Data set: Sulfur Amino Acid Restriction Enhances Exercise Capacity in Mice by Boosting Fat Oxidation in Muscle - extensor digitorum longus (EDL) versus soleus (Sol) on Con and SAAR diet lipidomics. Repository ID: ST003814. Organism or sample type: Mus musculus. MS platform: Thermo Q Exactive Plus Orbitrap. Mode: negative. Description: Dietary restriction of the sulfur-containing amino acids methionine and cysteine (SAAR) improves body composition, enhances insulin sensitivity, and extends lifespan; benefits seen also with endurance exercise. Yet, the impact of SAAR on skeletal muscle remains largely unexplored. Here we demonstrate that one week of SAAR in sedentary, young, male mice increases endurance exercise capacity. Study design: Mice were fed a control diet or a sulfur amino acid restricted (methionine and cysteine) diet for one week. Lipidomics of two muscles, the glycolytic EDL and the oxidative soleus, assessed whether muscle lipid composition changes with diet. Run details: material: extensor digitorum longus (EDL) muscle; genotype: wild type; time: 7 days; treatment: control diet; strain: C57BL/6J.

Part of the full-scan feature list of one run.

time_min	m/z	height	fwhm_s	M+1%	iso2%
9.81	557.479	1.6e5	6	-	-
9.81	477.395	1.6e5	24	-	-
9.81	928.817	1.5e5	6	-	-
9.83	904.555	4.2e5	28	66	-
9.83	852.503	3.1e5	14	-	-
9.83	551.409	2.7e5	6	-	-
9.83	631.495	2.2e5	7	-	-
9.83	553.227	2.0e5	7	-	-
9.83	355.322	1.9e5	15	-	-
9.83	436.206	1.7e5	20	-	-
9.83	337.237	1.6e5	11	-	-
9.83	583.494	1.3e5	8	-	-
9.83	287.202	1.2e5	11	-	-
9.85	415.307	1.1e6	10	23	-
9.85	301.388	9.8e5	24	-	-
9.85	760.586	7.1e5	10	55	-
9.85	733.566	5.4e5	13	45	-
9.85	719.428	3.9e5	13	-	-
9.85	373.275	2.0e5	18	-	-
9.85	302.057	1.8e5	11	-	-
9.85	391.262	1.7e5	7	-	-
9.85	411.194	1.7e5	18	-	-
9.85	745.610	1.7e5	13	-	-
9.85	467.279	1.7e5	10	-	-
9.85	425.231	1.6e5	20	-	-
9.85	371.259	1.2e5	14	-	-
9.85	283.191	1.2e5	22	-	-
9.88	313.388	8.7e5	22	-	-
9.88	669.510	6.5e5	8	49	-
9.88	757.610	4.5e5	13	59	-
9.88	391.230	3.4e5	11	-	-
9.88	973.630	3.3e5	10	79	-
9.88	657.511	3.2e5	17	46	-
9.88	523.437	2.4e5	29	45	-
9.88	569.458	2.3e5	13	-	-
9.88	491.098	2.2e5	21	-	-
9.88	591.441	2.2e5	8	44	-
9.88	687.411	2.0e5	24	-	-
9.88	411.200	1.9e5	7	-	-
9.88	480.414	1.8e5	31	-	-
